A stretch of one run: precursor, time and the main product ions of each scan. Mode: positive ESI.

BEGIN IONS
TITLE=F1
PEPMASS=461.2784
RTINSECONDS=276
149.080 12
177.078 13
189.116 13
226.217 100
227.216 26
231.107 4
246.121 6
249.047 8
249.172 6
255.145 6
270.240 84
271.200 8
271.242 10
272.240 8
292.189 6
293.217 7
324.244 7
328.248 72
329.187 12
329.247 21
332.334 6
339.149 4
343.267 8
355.167 6
391.167 6
401.248 13
417.113 6
421.157 6
423.241 5
427.107 10
427.242 8
428.206 5
437.181 12
437.977 6
445.254 9
459.260 8
END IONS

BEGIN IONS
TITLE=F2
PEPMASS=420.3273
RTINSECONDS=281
82.037 9
98.988 3
115.951 7
133.077 9
206.139 10
215.136 5
221.110 4
226.211 9
231.129 8
233.204 6
252.142 5
254.202 7
270.251 5
286.194 5
313.198 6
316.300 5
325.213 6
326.202 5
327.216 5
332.174 5
337.152 5
351.813 6
359.115 9
359.209 7
371.286 7
373.141 4
375.179 8
379.130 4
383.175 6
398.269 7
400.242 5
401.258 6
401.297 6
403.214 4
417.328 10
420.328 100
END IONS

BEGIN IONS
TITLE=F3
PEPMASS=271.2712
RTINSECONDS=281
95.081 21
147.113 26
240.228 33
241.128 5
241.243 23
253.114 22
254.208 58
255.229 43
267.077 17
271.270 100
END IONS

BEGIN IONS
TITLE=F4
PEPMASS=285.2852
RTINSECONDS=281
183.177 2
240.230 79
241.234 8
285.287 100
END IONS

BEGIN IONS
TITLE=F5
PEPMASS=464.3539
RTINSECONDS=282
118.084 8
133.081 5
217.189 5
226.216 11
227.256 6
228.120 4
228.217 8
250.161 22
252.168 5
259.146 4
270.243 16
271.235 5
272.248 5
273.136 6
277.220 6
278.165 5
283.111 5
288.246 8
288.269 5
289.256 4
297.167 6
312.944 4
314.266 5
321.201 7
332.804 12
334.990 4
341.141 5
359.174 6
377.191 4
391.170 4
420.330 4
423.070 5
433.156 4
446.242 5
462.352 5
464.353 100
END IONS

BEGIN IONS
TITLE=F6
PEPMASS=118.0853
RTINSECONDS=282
76.930 10
118.084 100
END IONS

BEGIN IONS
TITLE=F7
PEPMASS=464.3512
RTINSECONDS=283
99.083 12
125.135 14
133.082 18
147.111 13
194.961 10
226.219 33
227.186 15
227.215 14
238.167 9
250.168 10
261.147 12
266.992 13
270.240 21
271.250 14
272.240 14
284.099 13
288.247 8
293.157 8
306.081 20
307.113 12
328.273 16
329.249 28
382.288 11
385.075 11
401.147 10
407.247 12
417.251 10
428.160 15
429.243 10
435.275 13
441.179 16
444.204 9
447.275 11
448.066 11
461.293 9
464.355 100
END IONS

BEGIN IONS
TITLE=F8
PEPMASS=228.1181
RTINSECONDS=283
165.088 67
186.954 100
193.099 87
210.107 39
212.233 44
215.137 77
END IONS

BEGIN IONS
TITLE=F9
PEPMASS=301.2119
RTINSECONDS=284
240.230 100
241.234 18
301.213 3
END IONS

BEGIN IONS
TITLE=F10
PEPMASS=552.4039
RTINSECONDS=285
133.084 3
138.098 2
163.077 2
190.098 2
193.049 3
206.061 2
217.161 2
228.119 3
234.132 3
237.132 2
245.162 2
250.162 3
251.184 2
255.215 4
270.241 3
292.151 2
300.255 2
327.210 2
338.215 13
341.207 2
343.179 2
359.188 2
359.216 2
372.121 2
384.222 2
385.226 2
407.241 2
409.146 2
465.726 2
468.705 2
486.007 2
503.310 2
526.986 2
538.394 2
544.372 2
552.411 100
END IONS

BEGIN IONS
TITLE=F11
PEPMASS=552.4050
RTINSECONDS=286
117.055 13
133.086 9
145.089 13
171.058 8
177.054 11
228.119 100
229.118 15
237.073 10
269.155 10
271.237 8
279.229 9
291.190 12
316.144 9
320.208 8
333.145 9
341.143 11
345.206 35
349.247 8
360.220 8
360.250 8
376.213 14
388.239 8
389.121 10
436.288 8
480.893 12
488.248 15
491.029 10
491.316 13
504.319 8
505.323 10
507.225 10
511.336 8
535.304 11
536.244 7
536.394 10
552.407 87
END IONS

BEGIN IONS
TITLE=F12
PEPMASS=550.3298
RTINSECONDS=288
173.981 3
185.110 3
226.105 3
228.119 100
229.126 6
229.160 3
230.116 3
233.072 3
238.737 4
244.210 4
249.047 2
251.120 4
268.208 2
283.173 3
303.104 4
305.172 3
321.211 3
343.182 3
344.202 2
345.203 33
346.207 5
347.205 2
349.189 2
359.213 5
360.218 2
383.734 5
384.230 3
437.199 3
481.283 3
516.265 3
518.169 2
547.343 4
548.397 2
END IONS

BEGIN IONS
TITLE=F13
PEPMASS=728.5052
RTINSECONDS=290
89.061 22
119.067 12
133.085 16
177.113 13
247.141 8
254.206 14
261.060 15
265.168 10
274.133 12
291.178 9
300.196 13
305.105 11
315.129 21
320.205 14
339.167 14
347.047 10
366.201 8
373.113 10
373.205 11
374.171 11
382.243 11
394.071 12
412.106 8
428.277 12
446.350 9
448.114 9
592.307 12
629.092 9
630.325 9
649.803 8
652.273 19
659.320 11
667.715 18
725.451 22
726.450 8
728.515 100
END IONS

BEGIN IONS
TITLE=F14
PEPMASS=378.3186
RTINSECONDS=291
173.134 24
188.131 25
189.087 21
242.251 13
273.178 16
273.213 18
286.270 25
299.195 17
301.103 20
301.153 15
311.828 20
315.275 10
317.206 72
320.226 11
335.134 14
335.168 17
339.155 16
351.154 16
357.134 24
376.250 12
376.306 18
378.321 100
END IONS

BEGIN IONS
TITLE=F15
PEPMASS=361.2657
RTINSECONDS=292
165.164 2
226.215 100
227.218 12
300.168 2
317.130 2
317.185 2
359.217 3
361.266 16
END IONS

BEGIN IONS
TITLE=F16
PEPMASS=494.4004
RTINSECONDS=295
143.106 3
146.119 5
147.099 7
177.109 4
197.126 4
203.125 2
215.146 4
219.165 2
227.196 2
228.119 6
230.998 3
231.204 5
256.260 12
257.262 4
289.218 3
300.285 19
317.210 5
319.301 2
362.195 3
388.337 9
391.191 3
428.190 3
431.116 4
432.354 5
435.248 3
435.364 2
441.168 4
442.295 3
457.308 4
460.280 3
470.105 2
473.160 2
476.378 2
487.337 3
491.573 3
494.404 100
END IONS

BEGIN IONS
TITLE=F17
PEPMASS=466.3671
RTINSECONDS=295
85.061 12
90.061 17
117.090 18
133.116 16
184.061 14
203.101 13
204.133 20
205.198 17
211.142 19
217.083 9
221.140 24
223.125 16
228.226 9
240.223 9
243.120 13
250.162 14
263.174 12
286.267 13
314.259 23
318.705 32
339.153 12
351.153 10
356.155 13
359.888 21
361.208 15
371.128 10
388.340 11
404.337 13
405.294 10
407.253 16
413.314 16
431.038 10
441.234 12
443.076 18
448.367 21
466.371 100
END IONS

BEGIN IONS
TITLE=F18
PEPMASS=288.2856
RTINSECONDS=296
88.076 7
93.073 1
152.998 4
161.126 4
173.135 3
222.105 3
227.198 37
228.206 7
261.146 3
267.098 3
270.203 3
270.272 4
280.743 2
288.288 100
END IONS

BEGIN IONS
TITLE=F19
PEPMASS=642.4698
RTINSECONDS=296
169.892 1
177.105 1
177.126 1
206.053 1
212.244 1
218.139 1
226.251 2
240.111 1
241.268 1
286.268 1
287.274 2
300.285 1
305.200 1
330.297 7
331.188 1
331.297 1
339.287 1
344.313 1
352.266 1
353.229 1
397.361 1
427.293 1
506.399 4
507.408 2
544.233 1
550.434 3
561.666 1
569.771 1
624.460 1
625.383 1
625.460 1
639.329 2
640.406 1
640.505 5
640.800 1
642.477 100
END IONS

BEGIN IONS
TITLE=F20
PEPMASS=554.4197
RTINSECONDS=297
89.059 6
101.056 4
118.095 5
133.084 12
188.108 9
192.126 4
206.059 7
221.161 5
228.123 7
243.253 6
244.089 4
254.234 4
256.257 4
264.178 4
269.045 4
272.267 4
287.037 5
309.179 4
328.210 4
347.984 5
361.123 5
373.210 4
374.325 10
376.289 4
377.179 6
386.231 4
388.342 6
389.211 4
418.344 4
462.103 4
506.394 6
506.428 5
528.792 4
529.003 5
552.415 22
554.425 100
END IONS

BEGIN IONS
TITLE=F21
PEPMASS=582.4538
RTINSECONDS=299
123.121 9
147.105 12
184.043 15
206.144 7
221.090 12
233.948 13
306.142 10
317.148 9
323.723 14
337.238 9
339.149 6
350.207 9
353.192 12
363.202 9
365.128 7
375.196 7
386.325 11
388.337 8
411.984 7
417.754 11
432.367 35
433.375 13
475.031 12
494.191 6
515.137 8
534.103 6
540.047 13
543.237 8
554.120 8
564.247 9
575.356 10
575.854 16
579.372 9
579.426 8
580.384 13
582.448 100
END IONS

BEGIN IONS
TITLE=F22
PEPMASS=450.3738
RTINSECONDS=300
95.087 4
119.080 2
121.106 2
133.102 4
145.100 3
174.047 2
187.148 2
189.161 3
191.143 1
199.153 2
201.162 7
212.235 32
213.172 2
213.244 2
215.131 2
215.177 2
217.199 2
219.174 7
227.184 2
235.174 2
243.125 1
243.168 2
247.166 2
253.203 2
256.226 2
265.205 2
293.219 2
295.243 2
300.294 2
325.230 2
378.244 2
407.327 9
409.343 3
433.000 2
435.348 2
450.377 100
END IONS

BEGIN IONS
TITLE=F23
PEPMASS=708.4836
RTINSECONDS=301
87.043 17
107.083 15
178.128 12
205.011 9
243.124 15
253.156 11
262.100 11
276.141 17
288.144 12
301.213 11
316.171 30
327.159 10
331.168 9
332.166 21
339.154 13
371.146 9
375.210 12
376.223 11
382.212 10
419.243 10
420.244 9
432.265 10
444.323 12
445.327 14
462.801 10
487.345 11
489.341 22
539.289 30
540.293 27
541.299 24
545.280 13
577.422 10
647.841 12
689.108 13
705.544 10
708.486 100
END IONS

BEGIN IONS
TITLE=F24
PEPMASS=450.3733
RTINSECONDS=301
105.068 2
133.087 2
135.117 3
145.050 3
147.108 2
161.139 3
201.162 4
205.151 2
210.139 4
211.143 2
212.235 33
212.270 2
213.161 2
213.239 9
217.159 2
219.171 6
221.146 3
227.032 2
228.121 2
231.170 6
233.191 3
235.165 2
254.244 3
255.206 3
261.177 3
311.233 2
327.226 2
337.241 3
389.341 2
407.139 2
407.327 8
409.143 2
409.344 3
428.223 2
448.260 2
450.377 100
END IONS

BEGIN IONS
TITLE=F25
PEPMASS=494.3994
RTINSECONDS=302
118.049 6
133.084 7
137.138 6
156.076 9
175.096 5
193.046 15
194.048 5
207.097 6
208.112 5
212.234 23
213.237 16
229.141 6
241.176 7
247.130 5
253.163 8
255.251 4
273.223 5
298.200 4
329.092 6
335.086 7
336.135 6
338.179 6
340.149 6
344.143 6
377.258 4
388.301 10
393.272 5
423.122 5
429.209 4
434.334 5
450.349 4
474.324 8
476.347 6
492.238 4
492.311 5
494.404 100
END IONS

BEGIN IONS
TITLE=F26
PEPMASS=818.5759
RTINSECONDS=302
105.058 3
193.040 2
225.010 2
238.256 2
261.205 2
262.157 3
265.182 2
273.115 3
276.178 2
341.170 2
356.215 2
358.197 2
360.213 2
396.260 2
451.133 2
481.341 3
487.238 2
497.339 2
506.408 7
511.323 2
535.977 2
550.403 2
550.453 3
551.428 2
568.354 3
594.451 2
618.139 3
635.372 2
660.018 2
664.260 2
782.253 2
797.502 2
814.592 3
816.501 2
816.588 3
818.581 100
END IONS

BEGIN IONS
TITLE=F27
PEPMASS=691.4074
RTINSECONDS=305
228.115 11
244.010 14
254.248 11
267.158 17
291.146 19
293.127 20
305.206 11
306.216 14
311.188 15
325.133 24
344.058 12
355.157 11
355.190 21
357.199 100
358.206 46
385.087 10
390.114 14
392.694 23
392.894 13
394.220 23
488.310 15
494.302 13
509.147 13
509.204 14
524.361 16
528.337 11
535.762 24
562.622 12
576.889 15
648.040 20
673.508 12
675.072 16
677.451 11
687.293 12
689.427 23
689.473 14
END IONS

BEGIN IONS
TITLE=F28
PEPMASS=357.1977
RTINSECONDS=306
97.102 14
195.224 18
270.182 14
274.706 8
295.223 14
302.210 10
311.249 9
315.128 7
317.014 9
335.855 14
337.067 13
337.205 13
348.026 21
355.164 11
355.284 13
357.203 100
END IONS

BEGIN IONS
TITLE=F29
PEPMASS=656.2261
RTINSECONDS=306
87.047 13
100.077 9
117.089 8
118.062 9
193.052 13
206.051 20
219.157 8
228.120 100
229.125 8
235.118 9
278.025 7
289.134 10
296.213 10
321.151 24
327.195 7
333.179 9
335.213 11
355.177 8
357.207 7
360.149 9
423.180 10
451.100 35
452.097 16
496.358 8
536.029 14
539.315 7
540.187 8
581.345 10
593.209 8
631.427 12
635.372 12
636.132 10
646.318 12
653.468 9
654.388 15
654.492 9
END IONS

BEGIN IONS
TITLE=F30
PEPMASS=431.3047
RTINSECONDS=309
95.083 4
210.126 4
228.088 3
228.123 22
233.964 3
254.108 3
254.247 100
255.251 20
265.191 3
298.276 34
299.281 10
300.169 3
307.119 4
341.200 3
351.154 4
355.192 3
395.265 3
397.239 4
408.120 3
431.310 64
END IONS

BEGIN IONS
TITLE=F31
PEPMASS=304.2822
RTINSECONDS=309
89.057 15
137.093 19
159.027 9
177.107 7
187.144 12
201.166 17
202.803 16
218.128 12
223.253 17
232.821 16
241.221 22
251.199 14
252.098 21
256.252 39
257.220 25
262.872 20
275.161 17
286.189 11
302.212 9
304.286 100
END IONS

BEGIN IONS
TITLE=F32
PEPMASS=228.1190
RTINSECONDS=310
105.931 19
141.087 22
145.928 20
156.088 24
163.966 4
168.144 19
183.175 20
186.978 16
187.074 15
206.132 27
228.116 100
END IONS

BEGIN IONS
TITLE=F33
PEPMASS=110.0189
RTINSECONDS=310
83.499 24
97.518 30
98.512 100
110.019 36
END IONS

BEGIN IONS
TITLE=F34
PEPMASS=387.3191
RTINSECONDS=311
110.105 5
151.148 6
222.087 4
233.127 8
242.989 8
245.071 6
254.244 100
254.978 2
255.247 3
255.267 5
282.305 6
283.243 6
300.756 8
339.230 4
345.336 4
353.052 4
359.215 6
366.106 5
369.232 4
369.316 4
385.135 6
385.211 5
385.250 15
387.321 35
END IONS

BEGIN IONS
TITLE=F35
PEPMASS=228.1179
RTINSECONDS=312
82.949 13
109.116 7
131.975 14
135.103 11
145.951 9
149.131 12
153.138 3
172.083 6
186.957 17
187.084 11
187.161 6
191.178 11
209.147 19
210.254 3
213.150 9
228.116 100
END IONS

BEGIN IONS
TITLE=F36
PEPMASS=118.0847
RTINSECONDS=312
118.086 100
118.240 3
END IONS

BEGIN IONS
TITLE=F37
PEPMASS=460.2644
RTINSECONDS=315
89.079 5
111.039 6
119.085 100
120.074 4
135.079 35
136.084 7
143.103 5
169.156 7
199.137 6
201.109 5
209.120 7
215.165 5
221.112 7
224.113 6
226.215 4
268.982 4
270.229 5
270.254 4
279.126 6
281.131 10
283.139 6
291.009 4
315.128 4
355.274 4
372.099 4
372.152 6
392.167 8
397.190 5
403.192 4
415.211 69
416.214 15
417.218 5
423.322 6
439.317 5
441.338 4
443.293 4
END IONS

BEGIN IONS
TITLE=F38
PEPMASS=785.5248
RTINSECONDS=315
133.087 3
177.091 3
203.110 3
217.155 3
221.155 4
232.122 3
247.202 3
265.169 2
268.262 100
269.258 3
270.270 3
308.837 2
309.186 2
310.192 3
310.238 3
343.266 2
371.328 68
371.391 6
372.327 16
373.323 3
374.299 3
375.721 3
387.010 3
427.068 3
439.242 3
441.257 3
451.179 3
499.166 2
511.330 2
523.759 2
572.808 2
637.905 4
662.456 2
724.506 3
782.777 3
783.436 4
END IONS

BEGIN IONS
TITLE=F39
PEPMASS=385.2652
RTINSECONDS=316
98.086 2
127.085 3
175.107 6
185.090 100
186.093 8
203.102 31
204.103 2
END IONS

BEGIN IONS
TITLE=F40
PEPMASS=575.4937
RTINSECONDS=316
120.961 7
206.137 8
207.122 9
226.844 6
245.102 8
265.165 7
270.241 9
272.874 7
284.183 29
285.206 7
288.253 100
289.149 19
289.256 21
290.128 9
290.142 10
294.204 9
299.161 7
301.160 8
301.210 9
311.128 53
311.378 7
317.166 15
319.232 9
332.168 9
343.046 9
349.180 11
352.144 16
367.136 6
383.289 7
403.251 12
417.210 13
423.048 10
441.269 8
495.407 11
539.326 9
573.034 10
END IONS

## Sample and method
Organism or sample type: Homo sapiens
Acquired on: maXis
Study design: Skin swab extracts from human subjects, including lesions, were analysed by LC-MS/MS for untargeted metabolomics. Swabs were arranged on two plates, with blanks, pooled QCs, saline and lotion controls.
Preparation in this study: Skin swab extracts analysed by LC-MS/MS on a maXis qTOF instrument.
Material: skin swab extract
Project: skin swabs
MassIVE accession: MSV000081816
